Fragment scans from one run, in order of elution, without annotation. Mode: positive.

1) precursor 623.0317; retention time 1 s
<masses>540.0038 623.0312 477.9851 558.0155 475.9901 393.9639 455.9830 413.9707 415.9665 331.9445 541.0059 351.9514 289.9315 457.9796 353.9476 290.9164 287.9364 291.9273 373.9574 269.9240 329.9487 395.9596</masses>
<heights>1000 816 392 317 243 229 212 159 137 128 91 90 75 58 51 50 50 49 48 47 44 44</heights>

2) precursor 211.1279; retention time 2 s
<masses>154.0530 211.1275 138.1050 70.0353 183.1308 98.0343 86.0695 114.0667 153.0450 92.9939 155.1327 123.0015 155.0562 112.0020 135.0005 116.9890 104.9875 166.1062 132.9343 127.0663 98.9494 96.0531</masses>
<heights>1000 880 767 654 374 325 271 265 200 191 191 163 138 115 110 100 96 96 83 81 80 80</heights>

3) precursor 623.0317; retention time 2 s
<masses>540.0036 623.0316 477.9853 558.0154 393.9635 475.9895 455.9823 413.9707 331.9443 415.9662 351.9515 541.0072 289.9315 457.9766 290.9160 287.9350 353.9475 291.9276 329.9490 269.9236 125.9677 373.9577</masses>
<heights>1000 863 400 349 267 254 216 164 145 141 97 91 79 74 54 53 53 50 48 47 46 45</heights>

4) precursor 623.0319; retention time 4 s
<masses>540.0035 623.0317 477.9855 558.0147 393.9642 475.9891 455.9831 413.9706 415.9663 331.9441 351.9515 541.0060 289.9317 457.9794 290.9165 353.9465 395.9595 373.9562 269.9250 287.9356 478.9815 125.9685</masses>
<heights>1000 860 415 316 255 242 204 175 147 127 99 91 86 74 50 49 48 46 45 45 43 42</heights>

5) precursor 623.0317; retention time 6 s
<masses>540.0041 623.0319 477.9852 558.0154 393.9642 475.9893 455.9826 413.9714 415.9667 331.9449 541.0067 351.9516 289.9319 457.9785 269.9252 287.9359 290.9159 333.9396 373.9578 329.9484 353.9478 125.9683</masses>
<heights>1000 873 388 330 239 229 210 149 143 126 97 94 84 70 56 49 46 46 45 45 45 43</heights>

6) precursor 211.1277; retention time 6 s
<masses>138.1053 154.0531 211.1282 70.0356 98.0341 114.0672 183.1297 116.9897 155.0589 135.0007 122.9994 72.0154 86.0686 153.0455 166.1017 194.1004 151.0430 137.0497 110.0358 127.0632 132.9844 114.0292</masses>
<heights>1000 753 730 517 379 374 231 154 154 141 139 126 126 101 83 74 65 62 58 57 55 52</heights>

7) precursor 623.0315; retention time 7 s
<masses>540.0038 623.0312 477.9859 558.0150 393.9636 475.9898 455.9827 413.9713 331.9442 415.9666 541.0056 351.9521 289.9318 457.9774 269.9243 353.9473 290.9157 373.9564 395.9599 287.9355 291.9270 125.9685</masses>
<heights>1000 874 402 344 256 245 217 179 154 140 110 97 80 60 57 53 49 48 48 48 45 43</heights>

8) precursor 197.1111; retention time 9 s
<masses>154.0533 98.9496 124.0886 98.0338 70.0355 197.1108 169.1134 150.9478 132.9360 124.9962 153.0454 116.9632 142.9299 72.9073 141.1146 100.0501 173.9671 72.0512 155.0574 111.9596 112.0023 168.9599</masses>
<heights>1000 519 509 474 456 365 314 295 286 234 197 164 148 144 141 118 99 92 88 86 86 84</heights>

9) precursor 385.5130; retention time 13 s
<masses>219.0668 191.0580 186.8940 164.9054 204.9054 203.0358 104.9669 213.9930 177.0062 159.0300 129.0800 200.0256 177.0422 140.0457 149.9937 172.9599 164.0131 176.0098 186.9773 244.8569 82.9165 246.9900</masses>
<heights>1000 688 438 394 292 285 193 175 143 114 105 103 101 99 88 84 79 73 72 68 65 63</heights>

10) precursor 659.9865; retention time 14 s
<masses>658.2925 657.2967 155.0616 191.0597 171.0574 127.0636 70.0352 219.0687 189.0713 129.0804 627.2818 599.2908 600.2817 268.1167 143.0602 242.0983 656.2786 430.1990 365.0948 226.1399 115.0620 226.1024</masses>
<heights>1000 784 650 469 398 322 310 307 303 299 299 261 222 216 213 196 194 191 190 185 184 183</heights>

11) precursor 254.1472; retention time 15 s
<masses>195.0954 167.0984 125.0476 98.0340 194.1113 254.1474 196.0983 70.0361 122.0730 166.1141 168.1015 154.0531 197.1084 169.1134 97.0502 237.1196 126.0501 220.0927 153.0446 99.0394</masses>
<heights>1000 411 243 131 107 81 70 39 35 32 27 26 19 15 15 14 13 12 10 10</heights>

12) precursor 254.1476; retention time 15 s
<masses>195.0955 167.0985 125.0479 98.0341 194.1113 254.1479 196.0987 70.0359 166.1141 122.0732 168.1014 154.0535 197.1079 97.0500 169.1136 153.0462 237.1203 126.0507 220.0926 193.0806</masses>
<heights>1000 411 243 125 117 87 69 38 36 36 26 24 18 15 12 12 11 11 11 10</heights>

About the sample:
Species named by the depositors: Skin microbe isolates
Acquired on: impact HD
Preparation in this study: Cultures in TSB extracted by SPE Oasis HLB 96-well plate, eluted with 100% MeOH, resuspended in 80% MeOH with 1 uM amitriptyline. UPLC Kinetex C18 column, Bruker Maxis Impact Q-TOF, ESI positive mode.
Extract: SPE HLB, 100% MeOH elution
Medium: TSB
Material: culture extract of skin isolate
Setting: human skin isolate
Study: Human Skin Microbiome Isolates
Repository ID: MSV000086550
